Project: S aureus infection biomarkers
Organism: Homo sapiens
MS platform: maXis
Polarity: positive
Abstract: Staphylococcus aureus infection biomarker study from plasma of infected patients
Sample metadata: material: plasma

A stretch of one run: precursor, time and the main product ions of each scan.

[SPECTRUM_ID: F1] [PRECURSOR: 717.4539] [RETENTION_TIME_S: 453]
#m/z,INTENSITY
86.0948,1
125.0021,2
184.0711,29
349.1935,1
405.2191,2
575.5012,3
717.4561,100

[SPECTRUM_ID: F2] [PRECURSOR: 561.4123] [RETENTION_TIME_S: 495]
#m/z,INTENSITY
95.0856,3
163.1461,2
184.0683,5
225.1857,2
251.2048,2
281.1714,4
283.1942,2
337.2330,8
339.2489,2
340.2532,2
507.3699,4
543.4125,2
544.4184,2
559.1290,6
559.3849,5
561.4124,100

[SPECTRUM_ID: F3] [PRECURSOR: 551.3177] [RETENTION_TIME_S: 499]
#m/z,INTENSITY
129.0195,7
184.0733,12
235.0961,12
285.0142,5
337.1983,30
338.1934,5
351.1746,9
353.1910,22
365.1915,19
381.1857,14
382.1882,4
383.1996,15
399.1986,5
453.2504,21
454.2535,5
463.2671,44
465.2831,100
466.2817,15
551.3210,52

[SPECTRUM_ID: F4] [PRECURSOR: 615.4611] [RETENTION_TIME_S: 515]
#m/z,INTENSITY
184.0790,3
187.1168,2
202.0807,2
235.1237,2
263.2315,2
301.2169,2
337.2326,19
338.2427,6
339.2371,2
573.3083,2
599.4591,2
613.4430,9
615.4606,100

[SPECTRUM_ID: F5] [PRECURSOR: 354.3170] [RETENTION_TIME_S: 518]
#m/z,INTENSITY
86.0966,7
104.1077,5
124.9972,20
184.0446,12
184.0719,100
185.0826,5
236.2376,10
256.2586,4
263.2561,5
264.2673,42
265.2664,9

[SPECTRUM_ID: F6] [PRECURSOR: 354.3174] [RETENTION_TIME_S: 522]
#m/z,INTENSITY
124.9986,19
184.0728,100
185.0754,6
236.2205,4
236.2419,4
262.2552,7
264.2691,53
265.2680,13

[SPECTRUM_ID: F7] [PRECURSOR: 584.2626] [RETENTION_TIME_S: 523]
#m/z,INTENSITY
286.1307,25
287.1349,4
299.1386,100
300.1416,18

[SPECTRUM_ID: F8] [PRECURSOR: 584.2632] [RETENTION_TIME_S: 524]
#m/z,INTENSITY
286.1305,20
299.1383,100
300.1418,19

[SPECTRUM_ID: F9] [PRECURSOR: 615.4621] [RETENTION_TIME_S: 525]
#m/z,INTENSITY
141.0856,2
184.0695,3
264.2406,2
301.2096,3
335.2146,12
336.2113,3
337.1735,2
337.2350,20
338.2314,7
339.2441,5
340.2545,3
354.3149,2
613.4346,5
615.4586,100

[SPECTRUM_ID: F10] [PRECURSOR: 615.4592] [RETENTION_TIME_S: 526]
#m/z,INTENSITY
95.0853,2
115.8804,3
263.2401,2
264.2654,4
279.2343,3
319.2288,5
335.2144,14
336.2160,3
337.2339,37
338.2320,6
339.2505,4
340.2516,4
613.4456,9
615.4582,100

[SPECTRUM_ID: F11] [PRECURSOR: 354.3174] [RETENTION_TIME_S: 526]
#m/z,INTENSITY
86.0997,5
96.0836,5
117.0727,5
125.0007,17
184.0721,100
262.2528,7
263.2533,5
264.2686,54
265.2699,5

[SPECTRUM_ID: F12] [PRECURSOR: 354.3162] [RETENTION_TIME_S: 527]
#m/z,INTENSITY
111.0595,5
117.0613,5
125.0027,11
143.0102,5
181.0924,6
184.0311,5
184.0711,100
185.0759,10
236.2363,13
262.2477,5
264.2634,46
265.2712,6
293.1338,6

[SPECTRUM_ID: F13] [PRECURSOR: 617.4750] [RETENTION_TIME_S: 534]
#m/z,INTENSITY
138.0538,2
335.2127,2
337.2337,42
338.2344,6
339.2465,15
340.2473,3
477.9893,2
540.0072,4
558.0282,2
615.4571,12
617.4761,100

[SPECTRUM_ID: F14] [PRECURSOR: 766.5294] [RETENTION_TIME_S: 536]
#m/z,INTENSITY
184.0724,19
239.2353,8
313.2725,7
354.2772,6
385.2740,4
623.5024,100
624.5065,45
625.5110,9

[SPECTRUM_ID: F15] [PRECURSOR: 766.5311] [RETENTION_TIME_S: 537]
#m/z,INTENSITY
184.0734,22
185.0755,6
239.2349,8
313.2736,8
354.2791,4
385.2734,4
623.5034,100
624.5063,47
625.5082,10

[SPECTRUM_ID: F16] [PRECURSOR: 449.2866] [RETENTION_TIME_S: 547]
#m/z,INTENSITY
114.0889,10
184.0705,4
447.2957,5
449.2845,100

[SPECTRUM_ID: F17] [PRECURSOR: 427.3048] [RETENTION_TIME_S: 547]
#m/z,INTENSITY
111.0064,18
139.0015,100
140.0060,5
157.0127,33

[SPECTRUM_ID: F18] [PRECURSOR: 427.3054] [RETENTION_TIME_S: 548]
#m/z,INTENSITY
111.0075,20
139.0017,100
140.0062,5
157.0127,40

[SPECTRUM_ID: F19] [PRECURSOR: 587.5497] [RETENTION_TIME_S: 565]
#m/z,INTENSITY
109.0999,2
183.1139,2
225.1401,2
291.1966,3
299.1372,5
300.1469,3
317.2710,2
558.0164,16
559.0287,4
587.5499,100

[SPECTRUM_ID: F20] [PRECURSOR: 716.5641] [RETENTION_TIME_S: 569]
#m/z,INTENSITY
184.0718,100
185.0768,4
252.2655,10
264.2661,64
265.2696,13
282.2734,8
518.4897,12
520.5065,6
536.4904,5
575.4985,5

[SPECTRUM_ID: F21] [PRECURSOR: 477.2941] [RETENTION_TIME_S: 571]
#m/z,INTENSITY
147.1132,8
177.0069,5
253.0385,100
254.0362,19
271.0443,4
307.1069,8
309.0998,48
310.0996,6
365.1636,12
366.1611,5

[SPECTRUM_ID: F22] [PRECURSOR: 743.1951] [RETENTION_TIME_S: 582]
#m/z,INTENSITY
149.0430,18
167.0532,42
184.0715,100
185.0732,8
225.0405,22
239.0938,29
285.0054,13
299.0610,87
300.0630,20
301.0552,14
313.2733,25
314.2726,10
344.9776,13
355.0680,10
356.0701,8
359.0236,47
360.0255,14
415.0351,17
417.0319,8
599.4961,36
600.5016,23
601.5169,8

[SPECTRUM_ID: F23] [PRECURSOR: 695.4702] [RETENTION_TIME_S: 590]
#m/z,INTENSITY
239.0926,2
313.2738,5
323.1858,2
383.1469,2
383.1995,20
384.2069,6
551.3555,3
552.3477,2
565.3688,2
611.3743,5
612.3870,2
695.4707,100

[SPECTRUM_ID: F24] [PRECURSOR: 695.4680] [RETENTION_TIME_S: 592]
#m/z,INTENSITY
184.0738,3
239.0966,3
313.2705,7
314.2807,2
353.2584,2
383.2052,29
384.2070,5
551.3589,3
552.3663,2
565.3725,4
597.4857,2
611.3771,6
612.3694,2
695.4681,100

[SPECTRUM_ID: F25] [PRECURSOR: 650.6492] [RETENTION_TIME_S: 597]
#m/z,INTENSITY
252.2673,10
264.2665,100
265.2665,26
266.2778,5
282.2761,15
283.2802,5
383.2035,17

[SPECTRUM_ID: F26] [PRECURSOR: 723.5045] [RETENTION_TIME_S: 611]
#m/z,INTENSITY
184.0708,11
197.1150,4
239.0892,3
281.2799,3
299.1044,2
323.1935,5
341.3036,4
360.3406,2
365.1881,3
383.2048,32
384.2006,5
579.3703,2
639.4038,11
723.5029,100

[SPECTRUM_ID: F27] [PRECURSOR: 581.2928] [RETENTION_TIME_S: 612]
#m/z,INTENSITY
119.0817,6
186.0648,13
190.9026,6
313.3196,6
452.3612,100
453.3624,30
454.3633,7
579.2903,6
579.3539,5

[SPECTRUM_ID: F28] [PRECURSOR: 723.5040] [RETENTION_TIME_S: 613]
#m/z,INTENSITY
184.0698,2
323.1830,2
341.3080,7
342.3092,2
361.2632,2
383.1489,2
383.2036,43
384.2070,8
579.3890,2
580.3912,2
593.4026,4
594.4122,2
639.3982,2
640.4085,2
685.4471,2
723.5042,100

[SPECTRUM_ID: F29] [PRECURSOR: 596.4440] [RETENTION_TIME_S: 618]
#m/z,INTENSITY
105.0731,5
111.0216,6
296.2929,100
297.2956,23
299.0703,5
310.3106,8
350.2267,5
355.0707,4
358.2161,52
359.2169,20

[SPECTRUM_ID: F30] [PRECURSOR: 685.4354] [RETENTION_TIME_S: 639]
#m/z,INTENSITY
685.2296,2
685.3183,3
685.4363,100

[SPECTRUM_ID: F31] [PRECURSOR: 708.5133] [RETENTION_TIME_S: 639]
#m/z,INTENSITY
123.0407,7
439.1586,4
439.2027,23
440.1919,5
495.2121,5
495.2663,100
496.2657,21
497.2704,5
551.2332,4
551.3259,83
552.3325,32
553.3393,5
607.2954,6
607.3911,80
608.3984,34
609.4011,4
663.4518,40
664.4554,24
665.4606,6

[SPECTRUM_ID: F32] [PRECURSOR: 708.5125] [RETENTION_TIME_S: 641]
#m/z,INTENSITY
439.2054,20
440.2066,5
495.2647,91
496.2689,18
497.2599,5
551.3292,100
552.3311,41
553.3427,5
607.3924,70
608.3898,30
609.3948,5
663.4526,38
664.4587,20
665.4601,5

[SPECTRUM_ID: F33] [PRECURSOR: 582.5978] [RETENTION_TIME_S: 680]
#m/z,INTENSITY
281.2984,23
282.2796,100
283.2811,30
299.3042,52
300.3051,9
489.2043,5
537.5292,7

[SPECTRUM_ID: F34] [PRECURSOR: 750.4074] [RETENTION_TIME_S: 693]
#m/z,INTENSITY
709.3783,100
710.3146,7
710.3816,54
711.3817,45
712.3848,11

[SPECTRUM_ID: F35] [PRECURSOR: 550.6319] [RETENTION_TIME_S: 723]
#m/z,INTENSITY
179.1099,6
215.0132,7
298.3401,10
346.9670,5
550.6277,100

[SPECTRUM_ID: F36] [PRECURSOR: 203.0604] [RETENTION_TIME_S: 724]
#m/z,INTENSITY
159.0883,6
163.0326,10
188.0355,18
203.0627,100

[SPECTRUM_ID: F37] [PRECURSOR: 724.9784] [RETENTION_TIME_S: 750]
#m/z,INTENSITY
582.0144,11
602.0207,10
622.0363,6
637.9604,7
663.9387,5
681.9560,17
682.9701,4
683.8633,4
683.9548,27
685.9572,8
701.9623,100
702.9672,20
703.9648,56
704.9663,9
711.9493,12
712.9641,5
713.9689,8
724.9697,7

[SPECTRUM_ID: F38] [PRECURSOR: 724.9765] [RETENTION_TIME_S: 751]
#m/z,INTENSITY
582.0138,10
602.0322,8
619.9503,5
681.9552,10
683.9517,16
684.9424,5
685.9370,6
701.9642,100
702.9622,15
703.9628,34
704.9914,4
711.9605,22
724.9820,6

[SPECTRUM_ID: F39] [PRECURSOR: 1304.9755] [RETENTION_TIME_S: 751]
#m/z,INTENSITY
683.9527,17
685.9550,6
701.8882,5
701.9618,100
702.9660,13
703.9596,39
704.9649,5
711.9547,7
1304.9783,17
